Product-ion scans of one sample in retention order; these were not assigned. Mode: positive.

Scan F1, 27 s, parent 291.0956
x:99.044, I:132
x:121.028, I:53
x:127.038, I:53
x:136.074, I:72
x:137.064, I:56
x:158.094, I:53
x:164.071, I:75
x:166.086, I:65
x:190.085, I:93
x:202.087, I:62
x:203.086, I:65
x:289.125, I:91
x:289.152, I:126
x:291.095, I:1000

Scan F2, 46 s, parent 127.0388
x:109.028, I:138
x:125.022, I:12
x:127.039, I:1000

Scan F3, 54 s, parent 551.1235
x:135.043, I:105
x:138.066, I:55
x:145.028, I:51
x:163.039, I:1000
x:164.043, I:49
x:194.082, I:33
x:195.088, I:978
x:197.090, I:31
x:273.027, I:32
x:315.106, I:37
x:377.084, I:42
x:393.043, I:33
x:411.061, I:76
x:429.074, I:93

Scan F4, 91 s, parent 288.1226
x:135.043, I:65
x:163.040, I:102
x:169.039, I:73
x:198.058, I:97
x:212.070, I:172
x:230.082, I:197
x:239.022, I:128
x:240.065, I:136
x:258.077, I:1000
x:259.075, I:149
x:273.099, I:950
x:286.108, I:80
x:286.140, I:65
x:288.123, I:797

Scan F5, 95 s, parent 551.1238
x:135.043, I:53
x:163.040, I:1000
x:164.043, I:107
x:195.087, I:620
x:196.086, I:44
x:197.130, I:131
x:231.015, I:28
x:349.062, I:25
x:355.101, I:26
x:429.074, I:50
x:548.211, I:26

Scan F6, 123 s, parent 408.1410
x:144.038, I:129
x:153.041, I:146
x:166.045, I:221
x:175.051, I:142
x:194.079, I:150
x:195.087, I:434
x:204.062, I:295
x:217.069, I:566
x:223.067, I:129
x:232.072, I:1000
x:241.077, I:959
x:269.055, I:158
x:287.065, I:136
x:320.107, I:354

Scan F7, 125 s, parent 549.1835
x:138.066, I:52
x:163.039, I:238
x:164.042, I:29
x:195.087, I:1000
x:196.090, I:117

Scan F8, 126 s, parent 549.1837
x:138.066, I:54
x:163.039, I:237
x:164.042, I:27
x:195.087, I:1000
x:196.090, I:107

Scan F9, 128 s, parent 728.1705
x:163.039, I:183
x:164.042, I:24
x:195.087, I:50
x:215.051, I:27
x:359.074, I:23
x:374.076, I:37
x:377.085, I:1000
x:378.087, I:123

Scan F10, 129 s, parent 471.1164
x:84.960, I:139
x:117.031, I:87
x:135.041, I:102
x:145.027, I:114
x:163.039, I:1000
x:164.043, I:126
x:195.086, I:447
x:249.028, I:97
x:255.015, I:80
x:273.027, I:226
x:297.049, I:271
x:315.061, I:320
x:411.059, I:130
x:429.072, I:150

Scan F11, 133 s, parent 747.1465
x:163.039, I:282
x:164.043, I:52
x:177.052, I:77
x:215.053, I:111
x:373.092, I:63
x:377.084, I:470
x:378.092, I:105
x:391.099, I:1000
x:392.103, I:212
x:394.157, I:130
x:411.057, I:116
x:429.070, I:167
x:430.073, I:64
x:747.146, I:140

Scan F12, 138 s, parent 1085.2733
x:163.039, I:112
x:177.056, I:21
x:374.075, I:26
x:377.085, I:1000
x:378.088, I:225
x:379.091, I:27
x:747.144, I:44

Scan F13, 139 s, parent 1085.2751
x:163.040, I:134
x:177.057, I:28
x:215.052, I:24
x:377.084, I:1000
x:378.089, I:183
x:731.162, I:21
x:747.139, I:41

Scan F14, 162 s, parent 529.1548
x:135.043, I:101
x:145.027, I:83
x:163.039, I:1000
x:164.042, I:67
x:177.057, I:58
x:195.086, I:523
x:196.095, I:65
x:297.091, I:55
x:527.133, I:62
x:527.194, I:82

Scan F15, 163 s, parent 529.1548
x:135.042, I:51
x:145.029, I:111
x:163.039, I:1000
x:164.042, I:84
x:195.087, I:586
x:526.176, I:54

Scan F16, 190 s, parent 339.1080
x:119.049, I:151
x:120.080, I:44
x:123.041, I:177
x:135.041, I:56
x:144.080, I:135
x:147.044, I:1000
x:148.049, I:88
x:149.052, I:54
x:163.037, I:143
x:170.058, I:46
x:174.051, I:44
x:193.049, I:65
x:214.090, I:44
x:337.159, I:50

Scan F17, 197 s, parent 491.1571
x:137.024, I:1000
x:138.025, I:105
x:161.059, I:148
x:163.041, I:118
x:189.054, I:338
x:211.143, I:78
x:257.081, I:241
x:258.082, I:77
x:269.080, I:57
x:271.095, I:232
x:272.100, I:83
x:297.074, I:172
x:488.171, I:58
x:489.219, I:69

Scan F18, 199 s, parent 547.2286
x:145.028, I:39
x:163.038, I:155
x:177.057, I:74
x:195.085, I:39
x:211.145, I:1000
x:212.145, I:149
x:255.141, I:40
x:297.081, I:36
x:384.145, I:35
x:402.142, I:36
x:544.185, I:65
x:544.226, I:113
x:544.284, I:60
x:545.212, I:114

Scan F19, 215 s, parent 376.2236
x:120.081, I:104
x:121.089, I:119
x:148.075, I:95
x:163.042, I:55
x:165.103, I:83
x:195.087, I:62
x:233.165, I:1000
x:234.166, I:164
x:235.147, I:64
x:244.101, I:54
x:279.170, I:136
x:358.137, I:68
x:374.159, I:144
x:376.223, I:286

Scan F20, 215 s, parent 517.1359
x:137.020, I:104
x:145.030, I:91
x:163.039, I:1000
x:164.042, I:114
x:237.054, I:120
x:241.048, I:182
x:255.066, I:174
x:265.050, I:338
x:266.054, I:109
x:283.062, I:690
x:284.070, I:172
x:325.074, I:207
x:514.180, I:134
x:515.195, I:193

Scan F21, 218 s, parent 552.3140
x:110.071, I:72
x:163.041, I:115
x:184.109, I:1000
x:229.130, I:159
x:255.063, I:77
x:265.105, I:61
x:280.091, I:67
x:283.057, I:80
x:297.194, I:69
x:443.152, I:74
x:549.230, I:81
x:549.263, I:90
x:550.221, I:231
x:550.314, I:67

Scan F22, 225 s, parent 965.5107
x:145.048, I:45
x:163.060, I:47
x:191.107, I:21
x:229.119, I:49
x:239.179, I:93
x:257.153, I:39
x:267.175, I:38
x:285.184, I:1000
x:286.188, I:220
x:287.190, I:28
x:303.196, I:456
x:304.199, I:100
x:429.226, I:21
x:447.241, I:21

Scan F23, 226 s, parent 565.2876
x:110.072, I:1000
x:155.093, I:495
x:159.091, I:806
x:163.039, I:150
x:195.087, I:111
x:197.133, I:135
x:296.155, I:100
x:341.170, I:135
x:520.268, I:324
x:548.258, I:104
x:562.216, I:191
x:563.212, I:235
x:563.274, I:143
x:565.291, I:560

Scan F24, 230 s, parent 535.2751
x:129.063, I:156
x:136.075, I:1000
x:137.024, I:73
x:163.039, I:157
x:177.053, I:92
x:195.087, I:87
x:211.167, I:110
x:212.102, I:83
x:240.097, I:187
x:295.164, I:139
x:358.141, I:73
x:532.194, I:136
x:533.229, I:101
x:533.307, I:72

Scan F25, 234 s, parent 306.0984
x:137.056, I:70
x:139.039, I:50
x:149.074, I:65
x:160.076, I:74
x:162.058, I:50
x:163.037, I:56
x:188.072, I:108
x:190.082, I:84
x:204.061, I:55
x:216.068, I:63
x:232.132, I:128
x:233.068, I:1000
x:234.078, I:125
x:260.095, I:69

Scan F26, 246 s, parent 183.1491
x:72.082, I:1000
x:73.084, I:47
x:109.076, I:85
x:137.072, I:756
x:138.075, I:212
x:139.084, I:151
x:151.085, I:196
x:152.094, I:359
x:153.097, I:61
x:154.101, I:46
x:181.135, I:75

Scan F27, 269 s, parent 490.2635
x:147.044, I:539
x:148.050, I:45
x:149.060, I:117
x:161.060, I:46
x:194.089, I:70
x:237.127, I:54
x:293.153, I:91
x:307.173, I:149
x:311.165, I:276
x:329.176, I:791
x:330.178, I:176
x:392.213, I:81
x:488.180, I:50
x:490.264, I:1000

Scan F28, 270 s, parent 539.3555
x:86.097, I:1000
x:87.100, I:83
x:131.119, I:46
x:155.083, I:116
x:183.075, I:80
x:199.181, I:153
x:227.175, I:110
x:268.164, I:209
x:296.160, I:439
x:297.163, I:91
x:381.249, I:327
x:382.255, I:112
x:409.244, I:432
x:410.246, I:92

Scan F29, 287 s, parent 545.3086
x:120.080, I:43
x:151.122, I:211
x:152.127, I:37
x:163.039, I:43
x:177.053, I:67
x:191.073, I:110
x:207.113, I:1000
x:208.112, I:68
x:226.119, I:449
x:227.122, I:63
x:244.104, I:42
x:339.203, I:245
x:543.190, I:59
x:543.238, I:64

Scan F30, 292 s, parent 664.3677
x:86.097, I:218
x:194.120, I:132
x:197.127, I:114
x:215.139, I:151
x:310.214, I:225
x:338.206, I:846
x:339.208, I:152
x:423.295, I:547
x:424.303, I:157
x:451.292, I:1000
x:452.298, I:272
x:550.365, I:281
x:569.331, I:129
x:664.360, I:157

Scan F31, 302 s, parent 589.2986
x:136.077, I:27
x:137.060, I:26
x:152.074, I:26
x:191.070, I:30
x:195.092, I:28
x:284.109, I:31
x:287.108, I:130
x:395.143, I:35
x:586.234, I:55
x:587.180, I:35
x:587.218, I:42
x:589.298, I:1000

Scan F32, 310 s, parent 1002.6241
x:120.079, I:32
x:152.103, I:21
x:180.105, I:29
x:293.183, I:33
x:364.269, I:22
x:392.254, I:23
x:475.298, I:21
x:493.305, I:26
x:592.385, I:20
x:663.401, I:34
x:669.392, I:21
x:687.414, I:21
x:760.461, I:34
x:1002.624, I:1000

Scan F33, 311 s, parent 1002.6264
x:390.241, I:34
x:760.459, I:52
x:761.473, I:29
x:873.542, I:40
x:958.614, I:24
x:1000.434, I:27
x:1000.482, I:33
x:1002.623, I:1000

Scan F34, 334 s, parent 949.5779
x:630.424, I:96
x:631.433, I:44
x:946.461, I:36
x:947.572, I:34
x:949.577, I:1000

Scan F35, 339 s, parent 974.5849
x:971.430, I:34
x:971.516, I:33
x:974.590, I:1000

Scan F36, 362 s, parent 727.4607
x:157.135, I:106
x:185.126, I:100
x:245.184, I:83
x:295.161, I:165
x:313.174, I:342
x:366.237, I:60
x:384.250, I:114
x:394.233, I:603
x:395.234, I:213
x:412.245, I:1000
x:413.250, I:242
x:414.249, I:79
x:483.281, I:751
x:484.281, I:289

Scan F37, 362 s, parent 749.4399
x:523.271, I:23
x:524.282, I:15
x:590.354, I:20
x:618.346, I:14
x:636.360, I:116
x:637.364, I:56
x:705.415, I:23
x:749.443, I:1000

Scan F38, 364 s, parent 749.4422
x:505.270, I:15
x:523.273, I:33
x:524.279, I:16
x:590.356, I:26
x:592.326, I:21
x:636.360, I:185
x:637.361, I:47
x:638.361, I:30
x:705.413, I:28
x:731.438, I:15
x:749.442, I:1000

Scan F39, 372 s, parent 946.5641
x:832.481, I:140
x:946.568, I:1000

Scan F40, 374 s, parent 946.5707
x:393.253, I:202
x:483.226, I:94
x:946.567, I:1000

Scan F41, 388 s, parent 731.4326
x:572.346, I:31
x:618.347, I:187
x:619.354, I:69
x:620.356, I:24
x:731.433, I:1000

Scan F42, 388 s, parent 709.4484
x:72.082, I:71
x:157.133, I:82
x:171.111, I:54
x:183.118, I:83
x:184.132, I:61
x:254.150, I:67
x:295.166, I:729
x:296.167, I:93
x:366.239, I:66
x:394.236, I:1000
x:395.238, I:205
x:465.273, I:316
x:466.275, I:104
x:578.345, I:58

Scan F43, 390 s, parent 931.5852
x:155.081, I:33
x:325.211, I:90
x:326.216, I:33
x:377.182, I:147
x:378.187, I:29
x:438.291, I:127
x:439.296, I:34
x:551.374, I:37
x:552.384, I:37
x:931.583, I:1000

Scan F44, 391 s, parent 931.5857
x:325.212, I:48
x:438.296, I:40
x:931.585, I:1000

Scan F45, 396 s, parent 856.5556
x:86.096, I:108
x:198.149, I:52
x:227.175, I:47
x:311.233, I:1000
x:312.236, I:173
x:320.161, I:239
x:321.161, I:70
x:340.256, I:55
x:396.323, I:49
x:424.316, I:673
x:425.322, I:177
x:433.242, I:88
x:537.403, I:239
x:538.403, I:48

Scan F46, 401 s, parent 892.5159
x:745.457, I:93
x:892.516, I:1000

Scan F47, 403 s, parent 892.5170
x:745.452, I:60
x:746.447, I:26
x:892.517, I:1000

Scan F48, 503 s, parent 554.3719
x:554.373, I:1000

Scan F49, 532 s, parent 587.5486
x:558.027, I:49
x:587.547, I:1000

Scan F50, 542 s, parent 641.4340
x:641.434, I:1000

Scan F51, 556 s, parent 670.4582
x:670.458, I:1000
x:670.957, I:707

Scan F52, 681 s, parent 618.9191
x:331.956, I:111
x:393.970, I:250
x:415.976, I:212
x:455.991, I:121
x:475.993, I:144
x:477.996, I:259
x:540.006, I:1000
x:558.024, I:388
x:616.588, I:97

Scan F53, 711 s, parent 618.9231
x:331.953, I:102
x:351.965, I:96
x:368.949, I:100
x:393.975, I:98
x:413.983, I:119
x:415.983, I:90
x:455.979, I:137
x:475.993, I:143
x:477.991, I:167
x:540.003, I:626
x:541.012, I:95
x:558.019, I:361
x:615.583, I:1000
x:616.584, I:487

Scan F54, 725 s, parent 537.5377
x:195.967, I:72
x:263.961, I:45
x:281.295, I:151
x:282.280, I:1000
x:283.285, I:307
x:299.304, I:173
x:535.344, I:56
x:537.541, I:81

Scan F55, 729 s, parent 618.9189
x:331.952, I:116
x:368.949, I:163
x:393.970, I:148
x:415.977, I:159
x:455.984, I:126
x:477.989, I:541
x:540.004, I:1000
x:558.022, I:290
x:615.578, I:872
x:616.580, I:1000

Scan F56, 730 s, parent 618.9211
x:289.945, I:132
x:351.967, I:137
x:368.954, I:137
x:393.972, I:317
x:413.976, I:314
x:415.975, I:209
x:436.942, I:138
x:455.988, I:187
x:475.995, I:142
x:477.989, I:315
x:540.004, I:1000
x:558.013, I:342
x:615.580, I:722
x:616.584, I:553

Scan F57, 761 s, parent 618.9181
x:195.971, I:190
x:237.980, I:157
x:368.950, I:194
x:393.965, I:231
x:413.980, I:264
x:455.995, I:262
x:457.982, I:157
x:475.997, I:223
x:477.987, I:332
x:540.004, I:1000
x:558.019, I:421
x:615.580, I:350
x:616.576, I:196

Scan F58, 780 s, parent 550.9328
x:295.895, I:1000

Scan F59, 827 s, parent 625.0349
x:393.970, I:22
x:455.987, I:21
x:475.995, I:24
x:477.989, I:45
x:540.006, I:110
x:558.016, I:38
x:622.029, I:1000
x:623.032, I:171

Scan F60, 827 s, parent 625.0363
x:393.970, I:26
x:455.987, I:23
x:475.994, I:28
x:477.989, I:50
x:540.006, I:122
x:558.016, I:47
x:622.029, I:1000
x:623.032, I:182

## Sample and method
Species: Coffea arabica
MS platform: maXis
Method: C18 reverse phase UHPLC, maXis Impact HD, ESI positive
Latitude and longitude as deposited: 32.87 N, 117.23 W
Material: brewed liquid coffee
Coffee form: ground
Extract: ethanol-water (9:1)
Study: Sytem wide MS class 2018 Food group 3 coffee
Accession: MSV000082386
